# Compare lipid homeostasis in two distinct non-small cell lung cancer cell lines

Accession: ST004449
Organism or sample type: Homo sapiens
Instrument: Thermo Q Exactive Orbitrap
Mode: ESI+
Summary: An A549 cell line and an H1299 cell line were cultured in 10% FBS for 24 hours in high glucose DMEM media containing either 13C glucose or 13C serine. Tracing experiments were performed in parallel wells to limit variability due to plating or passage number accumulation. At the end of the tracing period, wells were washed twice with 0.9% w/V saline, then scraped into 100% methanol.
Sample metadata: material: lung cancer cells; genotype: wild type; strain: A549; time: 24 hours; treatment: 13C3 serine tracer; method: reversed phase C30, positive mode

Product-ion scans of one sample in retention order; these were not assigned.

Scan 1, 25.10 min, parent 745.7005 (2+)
{"mz": [59.0604, 60.0557, 60.0809, 95.0855, 105.0698, 106.0731, 117.0698, 122.0965, 123.1172, 131.0856, 143.0847, 145.1013, 173.1322, 355.2992, 356.3003, 367.2959, 383.3123, 384.3258, 385.3282, 386.3416, 387.3447, 401.3018, 401.3520, 402.3561, 403.3673, 404.3697, 484.6311, 514.3102, 586.1181, 665.5986, 668.6151], "intensity": [31, 43, 91, 40, 425, 52, 121, 60, 32, 154, 35, 82, 31, 145, 60, 43, 47, 999, 305, 298, 382, 53, 594, 161, 73, 59, 39, 34, 34, 155, 42]}

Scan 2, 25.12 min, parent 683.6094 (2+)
{"mz": [81.0697, 83.0853, 95.0856, 100.1120, 101.1152, 105.0698, 117.0698, 117.1385, 122.0964, 131.0853, 143.0854, 145.1013, 187.1480, 201.1639, 355.2990, 364.3573, 365.3604, 366.3634, 367.2982, 381.3835, 382.3864, 383.3901, 384.3254, 386.3406, 401.3520, 645.6246, 647.6351], "intensity": [39, 39, 31, 560, 158, 335, 163, 100, 46, 234, 42, 74, 33, 33, 159, 65, 202, 137, 45, 389, 784, 584, 999, 46, 287, 36, 866]}

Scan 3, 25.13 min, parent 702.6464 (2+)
{"mz": [105.0698, 106.0728, 117.0697, 118.0732, 122.0963, 131.0853, 132.0890, 145.1011, 159.1165, 173.1327, 187.1479, 201.1638, 355.2982, 356.3012, 358.3102, 367.2976, 368.3046, 384.3255, 385.3285, 401.3520, 402.3556, 666.6021], "intensity": [337, 57, 173, 53, 48, 229, 64, 81, 43, 36, 31, 44, 124, 137, 131, 32, 53, 726, 999, 317, 435, 124]}

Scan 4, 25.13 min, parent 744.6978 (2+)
{"mz": [59.0493, 59.0606, 60.0557, 60.0810, 105.0699, 117.0698, 122.0964, 131.0854, 145.1009, 355.2986, 367.3000, 382.3098, 384.3256, 385.3252, 386.3412, 399.3340, 400.3565, 401.3517, 403.3677, 414.3737, 417.3448, 663.5806, 667.6119, 681.5839], "intensity": [41, 106, 73, 137, 484, 89, 105, 98, 52, 85, 44, 52, 740, 36, 999, 40, 62, 385, 248, 41, 48, 56, 77, 35]}

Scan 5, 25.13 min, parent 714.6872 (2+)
{"mz": [91.9984, 105.0698, 106.0733, 117.0700, 122.0962, 131.0860, 355.2992, 358.3101, 384.3244, 385.3280, 386.3411, 387.3455, 401.3510, 402.3553, 403.3680, 414.3722, 415.3741, 432.4042], "intensity": [37, 630, 35, 35, 74, 49, 31, 31, 120, 112, 999, 47, 60, 41, 177, 188, 211, 34]}

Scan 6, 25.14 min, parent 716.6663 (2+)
{"mz": [91.9976, 105.0698, 117.0697, 122.0962, 131.0854, 145.1013, 355.3006, 358.3099, 372.3246, 375.3350, 384.2763, 384.3253, 385.3312, 386.3411, 387.3442, 388.3487, 401.3521, 403.3681, 667.6078], "intensity": [45, 534, 106, 79, 92, 46, 97, 175, 52, 71, 50, 639, 31, 999, 118, 51, 299, 233, 75]}

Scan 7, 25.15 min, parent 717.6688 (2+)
{"mz": [81.0698, 91.9911, 95.0858, 105.0698, 106.0731, 117.0697, 120.0807, 122.0960, 129.0703, 131.0854, 143.0858, 145.1014, 155.0851, 157.1008, 159.1165, 173.1318, 185.1323, 355.2981, 365.2830, 367.2980, 372.3262, 382.3111, 384.3253, 385.3276, 386.3404, 387.3445, 399.3362, 400.3200, 401.3521, 402.3538, 403.3662, 404.3724, 404.5385, 417.3474, 663.5787, 681.5975], "intensity": [60, 37, 38, 999, 47, 188, 36, 195, 40, 277, 42, 85, 43, 35, 71, 45, 37, 129, 35, 43, 266, 201, 939, 225, 282, 380, 221, 128, 459, 92, 50, 98, 34, 315, 82, 57]}

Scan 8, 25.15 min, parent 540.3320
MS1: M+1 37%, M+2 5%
{"mz": [54.9588, 59.0493, 101.0599, 131.1470, 160.0691, 209.9490, 515.8627], "intensity": [573, 807, 999, 640, 659, 670, 830]}

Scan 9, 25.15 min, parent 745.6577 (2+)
{"mz": [60.0555, 60.0808, 88.9334, 91.9916, 105.0698, 106.0732, 110.7407, 117.0697, 122.0961, 131.0856, 141.9692, 145.1012, 201.1641, 256.6505, 293.7036, 298.9276, 304.2474, 355.2993, 367.3001, 368.3023, 373.1271, 384.3256, 385.3288, 386.3409, 387.3441, 401.3530, 402.3533, 403.3672, 404.3703, 438.1663, 461.9890, 538.2927, 605.9607, 665.5970, 668.6172, 694.9573], "intensity": [41, 89, 43, 55, 406, 77, 33, 147, 86, 122, 33, 77, 36, 42, 38, 34, 36, 129, 64, 38, 35, 999, 383, 378, 422, 756, 158, 77, 125, 36, 37, 37, 44, 155, 68, 38]}

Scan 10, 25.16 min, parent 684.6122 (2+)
{"mz": [81.0698, 95.0851, 100.1120, 101.1155, 105.0698, 106.0731, 117.0697, 117.1381, 118.0732, 122.0960, 131.0858, 132.0891, 145.1009, 173.1328, 183.1171, 215.1792, 355.2982, 356.3027, 365.3606, 366.3624, 367.3005, 367.3676, 368.3007, 377.7225, 381.3840, 382.3853, 383.3903, 384.3254, 384.3914, 385.3288, 386.3393, 387.3426, 401.3516, 402.3551, 646.6331, 648.6377], "intensity": [75, 61, 284, 116, 576, 66, 236, 60, 63, 56, 296, 84, 118, 48, 41, 59, 110, 133, 80, 115, 74, 50, 57, 43, 116, 304, 378, 696, 169, 999, 208, 46, 263, 270, 68, 506]}

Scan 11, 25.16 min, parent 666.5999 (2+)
{"mz": [55.0545, 83.0854, 100.1120, 101.1152, 117.1385, 364.3563, 365.3604, 366.3721, 367.3762, 381.3838, 382.3865, 383.3992, 384.4021, 385.3280, 648.6474], "intensity": [32, 48, 999, 145, 187, 118, 145, 114, 159, 506, 647, 499, 561, 41, 827]}

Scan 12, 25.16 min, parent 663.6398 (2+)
{"mz": [50.4687, 52.4179, 52.9153, 57.0700, 66.6108, 67.4185, 70.3801, 90.8066, 100.1119, 103.2413, 121.1756, 124.2274, 137.8548, 139.8044, 161.0492, 298.4755, 327.0793, 364.3560, 381.3839, 383.1399, 383.4035, 392.2066, 439.2019, 448.4881, 472.7284, 485.6828, 495.2651, 551.3287, 607.3870, 645.6238], "intensity": [30, 33, 30, 80, 42, 42, 44, 36, 466, 37, 35, 40, 40, 39, 38, 47, 59, 203, 999, 254, 39, 52, 516, 48, 45, 56, 969, 480, 111, 272]}

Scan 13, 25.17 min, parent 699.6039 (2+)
{"mz": [58.8650, 78.4648, 91.9905, 97.4240, 105.0004, 105.0697, 109.1010, 117.0697, 122.0961, 131.0768, 131.0850, 143.0857, 145.1013, 157.1009, 171.1164, 183.1181, 187.1492, 195.1182, 210.3277, 232.5024, 328.6411, 330.0065, 353.2851, 355.3000, 355.6543, 367.3014, 382.3094, 384.3258, 399.3372, 400.3136, 400.3643, 401.3531, 417.3461, 616.4717, 663.5776, 697.9716], "intensity": [43, 41, 74, 39, 91, 796, 62, 151, 126, 46, 207, 73, 121, 100, 57, 45, 49, 60, 43, 47, 39, 43, 58, 162, 43, 52, 325, 999, 339, 95, 205, 380, 161, 47, 104, 51]}

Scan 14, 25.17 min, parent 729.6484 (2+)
{"mz": [91.9919, 95.0853, 105.0697, 109.1011, 117.0699, 122.0963, 131.0853, 143.0854, 145.1008, 173.1323, 187.1476, 201.1631, 286.3469, 355.2979, 356.3005, 367.2995, 383.3284, 384.3253, 385.3284, 386.3404, 387.3437, 401.3521, 402.3549, 403.3665, 412.3565, 429.3838, 666.5956, 693.6256], "intensity": [31, 46, 574, 39, 224, 64, 254, 32, 54, 60, 43, 36, 34, 143, 39, 53, 77, 999, 287, 347, 56, 417, 94, 86, 619, 269, 40, 97]}

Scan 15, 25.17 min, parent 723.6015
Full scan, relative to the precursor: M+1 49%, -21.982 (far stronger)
{"mz": [59.0491, 59.0606, 59.9137, 91.9909, 104.1066, 149.9108, 186.9123, 212.8558, 228.9394, 236.0343, 269.7564, 550.3890, 723.5998], "intensity": [39, 39, 17, 38, 20, 19, 24, 20, 19, 21, 23, 24, 999]}

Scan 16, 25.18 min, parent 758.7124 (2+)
{"mz": [55.0537, 58.0653, 74.0964, 77.4534, 105.0697, 117.0698, 121.9011, 122.0964, 126.3606, 131.0853, 143.0870, 156.8754, 191.7705, 193.5915, 311.4986, 355.2993, 384.3258, 386.3393, 401.3521, 414.3729, 431.3973, 435.8356, 735.4291], "intensity": [31, 73, 999, 39, 397, 68, 33, 46, 39, 104, 35, 38, 37, 34, 39, 86, 691, 102, 281, 723, 133, 37, 44]}

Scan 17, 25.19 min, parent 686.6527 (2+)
{"mz": [105.0698, 106.0732, 117.0698, 122.0964, 131.0855, 132.0888, 145.1011, 355.2999, 356.3018, 368.3024, 384.3255, 385.3287, 386.3412, 387.3446, 401.3532, 402.3561, 403.3680, 404.3714, 668.6107], "intensity": [902, 173, 139, 95, 121, 44, 67, 73, 78, 37, 362, 560, 887, 999, 114, 184, 128, 135, 48]}

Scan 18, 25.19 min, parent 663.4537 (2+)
{"mz": [57.0700, 75.7733, 83.0855, 100.1120, 117.1387, 364.3554, 381.3830, 383.1396, 439.2023, 456.7718, 495.2655, 502.7262, 516.8001, 543.8848, 551.3276, 607.3873, 645.6261], "intensity": [87, 39, 39, 293, 42, 163, 721, 215, 414, 36, 999, 35, 31, 35, 396, 111, 216]}

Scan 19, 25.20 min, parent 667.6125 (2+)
{"mz": [83.0854, 100.1120, 101.1153, 105.0698, 117.0697, 117.1386, 118.1419, 122.0963, 131.0853, 145.1013, 201.1627, 214.8338, 272.5172, 355.2985, 364.3567, 365.3615, 366.3669, 367.2989, 367.3731, 368.3774, 381.3826, 382.3863, 383.3928, 384.3259, 384.4011, 385.4058, 386.3413, 401.3505, 403.3698, 505.5004, 516.3435, 631.6155, 649.6505], "intensity": [45, 559, 135, 951, 148, 134, 35, 86, 187, 84, 35, 33, 36, 96, 41, 86, 72, 38, 104, 55, 135, 322, 306, 420, 335, 220, 999, 44, 55, 31, 32, 34, 451]}

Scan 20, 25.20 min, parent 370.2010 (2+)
{"mz": [60.1410, 65.2533, 70.0653, 76.3660, 84.0807, 86.0598, 95.4557, 107.0491, 110.0963, 119.0487, 133.0645, 147.7851, 198.1857, 199.1883, 203.3632, 222.1105, 238.4716, 276.3225, 324.3265, 325.3293, 328.1540, 352.1908, 370.2007, 393.3928], "intensity": [11, 11, 12, 9, 76, 30, 12, 34, 16, 11, 32, 12, 48, 29, 13, 16, 14, 13, 17, 80, 76, 36, 999, 13]}

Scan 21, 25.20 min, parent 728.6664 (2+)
{"mz": [56.1546, 60.2193, 67.6459, 74.1665, 74.1716, 90.6805, 95.0849, 100.1117, 105.0700, 117.0697, 127.1978, 131.0852, 151.3610, 262.7076, 355.2987, 367.2999, 381.3843, 383.3836, 384.3255, 386.3401, 401.3522, 484.9553, 547.2791, 647.6364, 665.6031, 693.3461, 695.3813, 698.0666], "intensity": [38, 30, 33, 33, 31, 33, 36, 41, 367, 150, 33, 189, 38, 41, 97, 52, 40, 62, 999, 291, 408, 46, 38, 57, 62, 50, 47, 48]}

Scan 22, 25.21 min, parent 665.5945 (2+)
{"mz": [55.0543, 83.0856, 100.1120, 117.1385, 364.3568, 366.3725, 381.3834, 383.3989, 384.3253, 647.6442], "intensity": [32, 37, 918, 207, 252, 222, 975, 999, 42, 700]}

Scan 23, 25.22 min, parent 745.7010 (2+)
{"mz": [60.0558, 60.0809, 91.9913, 105.0698, 106.0728, 117.0698, 122.0967, 131.0852, 132.0880, 145.1008, 159.1158, 201.1630, 299.2349, 355.2998, 356.3021, 367.2958, 383.3161, 384.3254, 385.3301, 386.3416, 387.3438, 401.3530, 402.3560, 403.3663, 404.3722, 637.3826, 665.5953, 668.6124], "intensity": [36, 75, 59, 480, 48, 107, 64, 176, 34, 78, 33, 36, 34, 126, 61, 51, 40, 999, 248, 339, 381, 552, 162, 63, 100, 32, 165, 80]}

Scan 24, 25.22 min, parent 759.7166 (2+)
{"mz": [58.0652, 59.0605, 60.1781, 62.4471, 74.0963, 75.0996, 77.9720, 88.9768, 93.2667, 95.5177, 105.0696, 105.7575, 117.0699, 144.1946, 272.8920, 288.8711, 301.8945, 384.3248, 385.3281, 386.3396, 387.3435, 401.3517, 402.3550, 414.3733, 415.3759, 457.2798, 637.8657, 699.2576], "intensity": [65, 999, 37, 48, 691, 64, 41, 45, 45, 50, 251, 48, 65, 51, 57, 51, 47, 189, 210, 76, 87, 143, 136, 208, 375, 51, 65, 60]}

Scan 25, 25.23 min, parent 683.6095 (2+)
{"mz": [83.0855, 100.1119, 101.1153, 105.0697, 117.0698, 117.1384, 118.1422, 122.0962, 131.0854, 145.1009, 157.1013, 159.1162, 173.1327, 355.2988, 364.3568, 365.3605, 366.3622, 367.2994, 381.3832, 382.3865, 383.3898, 384.3253, 401.3521, 645.6332, 647.6351], "intensity": [47, 642, 159, 367, 195, 127, 40, 49, 240, 111, 35, 36, 38, 160, 92, 213, 131, 52, 373, 902, 633, 999, 281, 37, 745]}

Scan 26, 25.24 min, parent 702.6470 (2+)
{"mz": [95.0854, 105.0698, 106.0731, 117.0697, 118.0731, 122.0962, 131.0854, 132.0889, 143.0860, 145.1010, 159.1165, 173.1322, 187.1483, 201.1642, 355.2986, 356.3021, 358.3095, 367.3002, 368.3017, 375.3344, 384.3255, 385.3288, 401.3522, 402.3551, 666.5986], "intensity": [32, 381, 88, 205, 46, 63, 246, 72, 33, 81, 42, 45, 36, 35, 129, 164, 141, 43, 54, 31, 750, 999, 348, 418, 125]}

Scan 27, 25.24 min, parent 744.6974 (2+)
{"mz": [59.0605, 60.0557, 60.0809, 105.0698, 117.0697, 122.0961, 131.0854, 145.1011, 355.2997, 367.3003, 382.3084, 384.3257, 386.3412, 399.3363, 400.3555, 401.3520, 403.3681, 417.3443, 667.6169], "intensity": [80, 61, 138, 398, 90, 78, 95, 46, 98, 59, 84, 701, 999, 68, 62, 374, 302, 51, 104]}

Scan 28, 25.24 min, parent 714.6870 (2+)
{"mz": [105.0698, 106.0731, 117.0699, 122.0964, 131.0855, 384.3255, 385.3283, 386.3413, 387.3432, 401.3536, 402.3571, 403.3678, 414.3722, 415.3763], "intensity": [556, 33, 35, 70, 38, 124, 71, 999, 32, 41, 35, 156, 158, 196]}

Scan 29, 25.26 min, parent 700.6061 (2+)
{"mz": [52.1499, 53.5415, 59.4199, 68.2163, 69.1037, 77.4877, 81.0699, 95.0856, 100.2519, 105.0698, 106.0733, 117.0698, 122.0961, 131.0856, 143.0161, 163.1153, 183.0266, 271.5120, 355.2998, 382.3086, 383.3133, 384.3250, 385.3274, 386.3417, 387.3418, 399.3346, 400.3557, 401.3556, 402.3545, 418.3503, 682.5959], "intensity": [98, 99, 85, 95, 115, 109, 137, 118, 115, 999, 170, 254, 219, 296, 310, 116, 122, 108, 290, 233, 386, 712, 680, 998, 129, 150, 165, 477, 274, 170, 187]}

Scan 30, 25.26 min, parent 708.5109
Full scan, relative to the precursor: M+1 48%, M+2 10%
{"mz": [88.9612, 110.9637, 135.0031, 213.7892, 214.8185, 223.2808, 383.1429, 439.2042, 495.2661, 551.3314, 607.3885, 617.4200, 663.4540], "intensity": [79, 100, 100, 74, 75, 93, 100, 430, 999, 494, 307, 106, 108]}

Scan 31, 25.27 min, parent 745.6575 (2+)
{"mz": [58.5165, 60.0558, 60.0809, 79.8803, 95.0853, 105.0698, 106.0733, 112.9394, 117.0698, 122.0963, 131.0853, 168.0815, 187.1491, 201.1631, 254.2216, 326.7905, 355.0312, 355.2982, 367.2999, 384.3250, 385.3282, 386.3413, 387.3448, 401.3529, 402.3527, 403.3666, 404.3692, 604.2187, 664.5916, 665.5939, 668.6110], "intensity": [30, 45, 121, 33, 32, 354, 48, 35, 99, 88, 135, 36, 33, 50, 35, 37, 35, 114, 40, 999, 333, 323, 435, 619, 158, 69, 70, 40, 43, 135, 73]}

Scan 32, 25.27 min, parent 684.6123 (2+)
{"mz": [81.0699, 91.0538, 95.0857, 100.1118, 101.1152, 105.0698, 106.0733, 117.0699, 117.1386, 118.0730, 131.0852, 132.0890, 143.0856, 145.1009, 157.1017, 159.1171, 160.1216, 201.1643, 215.1785, 355.2963, 356.3024, 365.3596, 366.3638, 367.3669, 381.3819, 382.3861, 383.3873, 384.3255, 384.3938, 385.3291, 386.3405, 387.3451, 401.3543, 402.3548, 536.6506, 648.6391], "intensity": [56, 46, 49, 319, 158, 564, 106, 256, 72, 96, 302, 75, 51, 182, 60, 47, 46, 61, 50, 126, 157, 96, 122, 59, 114, 352, 310, 798, 228, 999, 241, 67, 204, 296, 49, 503]}

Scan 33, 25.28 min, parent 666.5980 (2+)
{"mz": [83.0854, 100.1120, 101.1154, 117.1384, 118.1422, 364.3559, 365.3598, 366.3716, 367.3764, 381.3834, 382.3866, 383.3995, 384.4022, 385.3282, 648.6474], "intensity": [37, 999, 151, 198, 33, 129, 154, 97, 163, 473, 654, 495, 706, 44, 679]}

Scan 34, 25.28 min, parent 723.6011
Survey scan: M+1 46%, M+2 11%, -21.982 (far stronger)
{"mz": [53.9949, 59.0494, 59.0605, 88.8925, 723.5995], "intensity": [12, 25, 39, 15, 999]}

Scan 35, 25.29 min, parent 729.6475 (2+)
{"mz": [81.0697, 83.0860, 91.0539, 91.9980, 95.0852, 105.0697, 117.0700, 120.0803, 122.0961, 131.0856, 143.0862, 144.2462, 145.1007, 159.1161, 199.1488, 201.1631, 215.1792, 314.2471, 355.2989, 383.3297, 384.3253, 385.3287, 386.3416, 401.3515, 402.3546, 403.3665, 412.3565, 429.3835, 484.1091, 596.7271, 693.6253], "intensity": [34, 36, 32, 44, 43, 599, 240, 38, 88, 239, 45, 34, 89, 38, 37, 58, 43, 37, 153, 121, 999, 240, 418, 376, 64, 67, 640, 308, 33, 35, 76]}

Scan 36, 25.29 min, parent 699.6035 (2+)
{"mz": [69.0696, 81.0698, 91.9973, 95.0854, 105.0002, 105.0697, 109.1013, 113.5389, 117.0697, 122.0965, 131.0854, 135.3717, 142.4063, 143.0850, 145.1008, 151.1472, 155.0858, 171.1164, 187.1467, 221.1312, 320.3667, 329.7099, 330.4975, 355.2991, 365.2843, 382.3096, 384.3253, 399.3383, 400.3120, 400.3626, 401.3516, 417.3427, 534.1397, 544.9522, 554.2991, 663.5795], "intensity": [59, 71, 101, 51, 79, 922, 49, 43, 175, 198, 166, 53, 42, 91, 102, 43, 62, 88, 53, 57, 52, 52, 46, 214, 66, 325, 999, 330, 97, 279, 432, 208, 51, 58, 51, 74]}

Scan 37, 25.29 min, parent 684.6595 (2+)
{"mz": [85.5513, 95.0854, 100.1119, 101.1153, 105.0698, 106.0731, 117.0696, 117.1386, 118.0500, 118.0734, 131.0856, 132.0888, 145.1010, 147.7439, 187.1480, 272.4651, 284.4331, 355.2988, 356.3014, 358.3095, 365.3612, 366.3652, 381.3835, 382.3881, 383.3884, 384.3250, 384.3907, 385.3289, 386.3403, 387.3445, 401.3539, 402.3555, 403.3684, 642.3292, 646.6287, 648.6384], "intensity": [37, 42, 320, 109, 582, 107, 239, 61, 52, 45, 262, 55, 126, 35, 40, 42, 39, 143, 181, 51, 48, 85, 112, 303, 355, 759, 125, 999, 243, 60, 173, 301, 40, 47, 48, 432]}

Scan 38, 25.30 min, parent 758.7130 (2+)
{"mz": [57.8094, 58.0653, 74.0964, 86.7111, 95.0852, 105.0698, 109.1011, 112.1506, 117.0701, 121.1016, 122.0963, 131.0856, 132.0865, 145.1012, 205.6235, 252.5059, 355.2998, 367.2973, 384.3252, 386.3396, 401.3521, 403.3632, 414.3726, 431.3979, 461.0226, 676.9370, 695.6282], "intensity": [30, 95, 999, 35, 49, 447, 38, 35, 51, 38, 81, 145, 41, 48, 45, 45, 90, 41, 727, 167, 288, 45, 693, 119, 45, 41, 48]}

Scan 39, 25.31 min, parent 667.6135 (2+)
{"mz": [69.0699, 83.0856, 100.1120, 101.1155, 105.0698, 109.1009, 117.0697, 117.1386, 122.0964, 131.0855, 145.1010, 159.1166, 329.2686, 355.2968, 365.3605, 366.3655, 367.2973, 367.3748, 368.3826, 381.3831, 382.3867, 383.3936, 384.3261, 384.4016, 385.4057, 386.3412, 401.3507, 403.3662, 649.6497], "intensity": [30, 47, 511, 139, 903, 46, 147, 94, 91, 180, 67, 35, 31, 89, 74, 81, 30, 128, 36, 161, 306, 299, 450, 314, 207, 999, 49, 80, 454]}

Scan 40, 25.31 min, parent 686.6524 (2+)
{"mz": [95.0855, 105.0698, 106.0731, 117.0697, 118.0731, 122.0962, 131.0855, 132.0888, 145.1014, 173.1320, 355.3005, 356.3022, 367.3002, 384.3253, 385.3289, 386.3413, 387.3445, 401.3510, 402.3558, 403.3679, 404.3711, 668.6140], "intensity": [39, 898, 180, 148, 32, 101, 167, 46, 64, 32, 58, 74, 42, 342, 540, 879, 999, 114, 161, 120, 151, 36]}
